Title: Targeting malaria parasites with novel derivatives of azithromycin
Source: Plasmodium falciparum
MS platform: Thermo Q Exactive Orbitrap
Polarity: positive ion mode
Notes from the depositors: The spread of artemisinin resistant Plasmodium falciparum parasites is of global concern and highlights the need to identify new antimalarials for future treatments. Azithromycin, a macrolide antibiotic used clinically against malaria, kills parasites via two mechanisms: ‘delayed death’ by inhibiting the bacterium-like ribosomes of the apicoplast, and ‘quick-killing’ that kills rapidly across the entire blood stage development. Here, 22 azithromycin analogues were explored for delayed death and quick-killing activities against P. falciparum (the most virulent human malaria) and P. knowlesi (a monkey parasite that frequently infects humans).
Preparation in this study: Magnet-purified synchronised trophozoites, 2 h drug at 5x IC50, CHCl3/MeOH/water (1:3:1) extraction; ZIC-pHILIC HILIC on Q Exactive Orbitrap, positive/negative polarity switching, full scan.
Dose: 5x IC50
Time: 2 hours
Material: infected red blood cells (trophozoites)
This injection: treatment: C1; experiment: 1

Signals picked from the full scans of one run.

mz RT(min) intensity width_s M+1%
453.238 0.26 3.0e4 21 -
877.803 0.34 2.8e4 36 -
294.206 0.44 2.5e4 6 -
340.191 0.54 3.8e4 15 -
340.327 0.61 3.6e4 3 -
227.212 0.61 3.0e4 4 -
327.008 0.71 3.3e4 6 -
428.425 0.78 3.0e4 8 -
340.294 0.78 2.5e4 7 -
340.190 0.89 5.2e4 4 39
227.138 0.89 4.4e4 4 -
453.238 0.89 3.9e4 4 -
231.185 0.89 2.6e4 20 -
177.091 0.93 2.5e4 12 -
312.217 0.96 2.6e4 18 -
340.203 0.99 3.4e4 44 -
453.258 0.99 2.9e4 4 -
177.055 0.99 2.9e4 7 -
227.130 0.99 2.6e4 8 -
343.306 1.01 5.1e4 133 -
340.294 1.06 3.0e4 10 -
160.097 1.06 2.7e4 6 -
227.213 1.11 2.8e4 6 -
340.192 1.23 3.9e4 7 -
227.138 1.23 3.1e4 9 -
116.107 1.23 2.5e4 7 -
453.396 1.24 3.0e4 22 -
365.206 1.31 3.4e4 9 -
428.424 1.31 3.3e4 12 20
705.838 1.31 2.6e4 7 -
393.311 1.33 3.3e4 180 -
165.055 1.33 3.3e4 11 -
205.086 1.33 2.7e4 15 -
340.326 1.40 3.9e4 8 36
227.212 1.40 3.0e4 9 -
340.179 1.41 3.9e4 7 40
227.131 1.41 2.9e4 7 -
453.221 1.41 2.9e4 5 -
453.447 1.41 2.8e4 8 -
123.055 1.46 2.6e4 17 -
340.042 1.50 2.9e4 11 -
340.189 1.53 4.6e4 12 -
183.065 1.53 3.6e4 30 -
340.315 1.53 3.6e4 13 -
453.430 1.53 2.8e4 11 -
453.236 1.55 3.1e4 12 -
428.424 1.60 2.7e4 6 -
340.717 1.60 2.7e4 40 -
227.219 1.63 2.7e4 15 -
340.717 1.71 2.8e4 12 -
340.203 1.73 3.3e4 22 -
227.130 1.76 2.6e4 10 -
453.396 1.78 3.6e4 46 -
342.264 1.78 3.0e4 6 -
329.005 1.80 3.2e4 35 -
413.860 1.83 2.9e4 24 -
348.773 1.83 2.6e4 10 -
244.263 1.90 3.8e4 33 -
453.238 1.90 3.8e4 17 -
227.219 1.90 3.8e4 8 -
453.466 1.90 3.4e4 8 -
340.191 1.93 5.2e4 12 41
227.138 1.93 4.3e4 10 -
340.339 1.93 4.0e4 11 -
537.874 1.93 2.8e4 31 -
231.185 1.95 2.5e4 35 -
177.091 2.00 2.5e4 20 -
156.102 2.08 2.7e4 14 -
215.129 2.10 2.9e4 12 -
172.133 2.10 2.8e4 13 -
428.425 2.13 3.7e4 11 -
130.966 2.13 3.6e4 15 -
294.206 2.13 3.4e4 14 -
476.328 2.13 3.1e4 35 -
227.156 2.13 2.7e4 78 -
251.164 2.15 3.3e4 44 -
340.315 2.15 3.2e4 37 -
902.813 2.15 3.1e4 15 -
453.429 2.15 2.7e4 11 -
183.065 2.16 3.8e4 18 -
312.217 2.16 3.2e4 8 -
674.835 2.18 3.3e4 7 -
88.076 2.21 2.8e4 44 -
317.172 2.23 2.9e4 18 -
389.813 2.25 3.4e4 4 -
365.206 2.25 3.1e4 56 -
227.194 2.36 3.2e4 95 -
300.203 2.38 3.0e4 14 -
128.070 2.38 2.5e4 12 -
413.287 2.40 4.4e4 18 -
227.218 2.40 3.3e4 14 -
453.461 2.40 3.1e4 5 -
172.097 2.41 2.9e4 4 -
464.882 2.46 1.0e5 132 -
380.874 2.48 1.0e5 140 -
348.773 2.50 3.1e4 6 -
177.055 2.51 2.7e4 9 -
218.110 2.56 3.6e4 15 -
280.162 2.56 2.9e4 10 -
428.425 2.60 3.1e4 13 -
392.287 2.60 2.9e4 9 -
221.117 2.60 2.5e4 6 -
340.328 2.65 3.3e4 9 -
205.086 2.65 2.9e4 11 -
453.258 2.65 2.8e4 11 45
424.864 2.68 5.1e4 80 -
190.107 2.68 2.6e4 7 -
227.139 2.70 3.1e4 9 -
413.860 2.71 3.4e4 11 -
150.027 2.71 3.1e4 141 -
738.623 2.71 3.0e4 53 -
842.800 2.71 2.9e4 5 -
946.792 2.71 2.9e4 9 -
694.847 2.73 7.8e4 100 11
778.829 2.76 6.2e4 119 -
173.081 2.76 3.5e4 43 -
312.217 2.76 3.0e4 6 -
148.039 2.76 2.6e4 78 -
340.314 2.78 2.9e4 22 -
716.830 2.80 8.9e4 105 -
349.264 2.80 2.7e4 5 -
373.233 2.81 4.1e4 136 -
104.070 2.84 2.6e4 21 -
231.124 2.86 3.2e4 10 -
114.091 2.89 4.0e4 47 -
590.855 2.89 3.4e4 5 -
592.801 2.89 2.8e4 15 -
738.810 2.93 3.5e4 25 -
227.138 2.93 2.6e4 12 -
862.809 2.95 3.2e4 10 -
789.818 2.96 3.3e4 12 -
486.836 2.98 3.6e4 56 -
187.144 2.98 2.7e4 15 -
701.493 2.99 9.1e4 117 -
758.819 3.01 3.9e4 17 -
428.424 3.01 3.7e4 13 -
300.204 3.01 3.0e4 9 -
165.055 3.03 3.0e4 15 -
173.128 3.03 2.6e4 22 -
674.837 3.06 4.8e4 23 -
486.868 3.08 6.7e4 120 -
442.902 3.08 5.3e4 105 -
413.791 3.08 3.1e4 5 -
340.315 3.08 2.9e4 10 -
1052.755 3.08 2.7e4 19 -
453.428 3.08 2.6e4 9 -
579.864 3.09 5.3e4 31 -
552.811 3.09 4.2e4 70 -
643.838 3.13 3.5e4 4 -
873.799 3.13 2.7e4 12 -
163.075 3.13 2.7e4 17 -
495.882 3.13 2.6e4 30 -
884.793 3.14 5.6e4 45 22
570.848 3.14 5.2e4 111 -
800.811 3.16 8.2e4 66 17
1030.775 3.18 3.0e4 26 -
227.212 3.21 4.6e4 8 -
358.892 3.21 4.5e4 123 -
340.203 3.21 3.5e4 72 -
340.179 3.21 3.5e4 19 -
508.846 3.21 3.0e4 24 -
186.124 3.21 3.0e4 23 -
340.830 3.21 2.7e4 8 -
453.221 3.21 2.6e4 20 -
340.881 3.23 1.7e5 174 -
402.882 3.23 9.6e4 112 -
747.829 3.23 3.8e4 8 -
340.717 3.23 2.6e4 6 -
968.773 3.24 4.0e4 20 -
537.874 3.24 4.0e4 15 -
663.848 3.24 3.8e4 28 -
340.190 3.24 3.7e4 12 -
342.265 3.24 3.7e4 15 -
428.425 3.24 3.5e4 8 -
658.775 3.24 3.4e4 20 -
601.847 3.24 3.0e4 31 -
340.340 3.24 2.7e4 12 -
183.065 3.26 4.5e4 44 -
312.217 3.26 2.9e4 30 -
453.237 3.26 2.8e4 15 -
194.084 3.26 2.6e4 5 -
185.042 3.28 2.8e4 26 -
446.845 3.31 1.2e5 107 -
548.866 3.31 1.1e5 107 -
632.848 3.31 9.8e4 137 -
654.829 3.31 5.3e4 70 -
702.494 3.31 4.3e4 43 -
831.809 3.31 3.4e4 19 -
621.856 3.33 5.3e4 45 -
705.837 3.33 3.6e4 61 -
405.198 3.33 3.4e4 39 -
224.100 3.33 2.9e4 8 -
177.091 3.33 2.8e4 25 -
118.086 3.34 3.4e4 24 -
340.294 3.36 3.3e4 9 -
150.112 3.36 3.2e4 16 -
227.194 3.38 2.8e4 17 -
250.188 3.39 3.0e4 11 -
351.751 3.41 8.8e4 93 -
227.219 3.41 2.7e4 7 -
